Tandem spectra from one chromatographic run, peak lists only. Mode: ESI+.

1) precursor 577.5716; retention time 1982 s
294.3291(21), 295.2852(13), 296.2455(48), 311.3505(16), 321.2814(13), 436.3196(16), 451.9639(11), 503.7592(14), 505.5364(13), 517.3981(12), 545.4933(21), 559.4324(100), 560.5231(97), 568.7150(21)

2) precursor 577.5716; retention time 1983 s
160.1321(10), 265.2693(12), 279.2898(12), 295.2279(12), 296.2833(51), 297.1120(16), 321.3201(15), 487.4863(10), 505.4766(12), 545.4124(10), 548.2905(15), 559.4397(100), 560.5250(95), 561.5601(9)

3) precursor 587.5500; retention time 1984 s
141.9439(13), 158.9774(13), 165.1187(15), 192.8061(15), 201.1933(16), 211.2643(14), 253.7144(16), 531.2750(22), 568.7134(15), 587.5585(100)

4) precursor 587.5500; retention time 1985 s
306.1766(26), 312.2987(8), 370.3105(27), 446.9484(25), 461.4756(7), 489.3082(9), 501.7000(12), 527.3084(10), 530.5577(9), 531.3585(40), 532.3258(13), 569.4838(100), 570.4454(50), 578.9483(10)

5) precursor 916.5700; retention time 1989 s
265.2870(2), 282.2920(13), 415.8245(1), 579.3715(32), 621.4343(2), 634.7036(11), 635.3560(100), 636.6050(3), 637.4211(5), 698.3005(1), 898.9100(5), 899.8878(3)

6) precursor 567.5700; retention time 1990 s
250.9870(12), 280.1191(2), 311.3163(1), 379.0999(1), 405.3438(1), 457.1562(100), 509.2855(2), 511.1967(3)

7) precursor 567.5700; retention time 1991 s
250.9287(26), 282.3305(8), 283.2491(28), 284.2519(39), 285.2582(27), 286.2273(6), 457.1616(100), 458.0837(15), 495.4209(8), 509.2562(24), 510.4698(8), 511.2048(32), 549.5010(19), 550.4325(5)

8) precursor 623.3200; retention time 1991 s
147.1184(3), 148.1217(2), 189.1657(1), 190.1691(1), 245.0001(2), 295.1124(1), 296.1165(2), 321.0319(1), 377.0954(2), 378.0988(3), 433.1588(13), 434.1619(23), 435.1646(10), 623.3239(100)

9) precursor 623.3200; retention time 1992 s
352.2205(7), 377.1398(12), 378.1157(11), 417.2028(7), 433.1989(65), 434.1801(96), 435.1859(23), 454.1549(8), 509.2420(5), 510.2435(19), 511.2322(11), 566.3060(28), 567.2927(25), 623.3236(100)

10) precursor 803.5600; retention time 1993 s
115.0768(25), 117.0928(35), 121.0302(11), 157.1242(10), 160.0309(11), 219.1766(100), 220.1797(59), 221.1835(15), 283.2669(33), 284.2688(22), 409.1778(28), 455.1379(13), 563.5576(14), 661.3101(24)

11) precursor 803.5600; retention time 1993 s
203.0729(7), 204.1188(4), 219.1422(100), 220.1155(74), 221.1791(22), 283.3491(8), 284.3549(6), 522.2433(5), 561.0264(5), 562.2159(4), 729.9517(4), 730.5959(11), 785.7043(16), 786.5139(48)

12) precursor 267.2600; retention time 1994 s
95.1278(4), 111.1426(5), 123.1351(3), 124.1429(5), 126.1420(3), 137.1612(5), 141.1428(3), 152.1951(6), 164.1905(3), 166.1855(3), 177.1281(3), 178.1914(7), 248.2872(32), 249.2758(100)

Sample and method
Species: Mus musculus
Instrument: LTQ Orbitrap Velos
Preparation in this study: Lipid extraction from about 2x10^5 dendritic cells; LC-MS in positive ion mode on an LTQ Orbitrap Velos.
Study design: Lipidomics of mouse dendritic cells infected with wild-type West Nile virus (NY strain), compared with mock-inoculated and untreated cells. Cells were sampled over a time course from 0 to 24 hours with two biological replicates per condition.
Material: dendritic cells
Time: 4 h
Treatment: mock inoculum
Method: lipidomics, positive mode, LTQ Orbitrap Velos
Data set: Mouse dendritic cell lipidome response to wild-type West Nile virus (WNV-NY)
MassIVE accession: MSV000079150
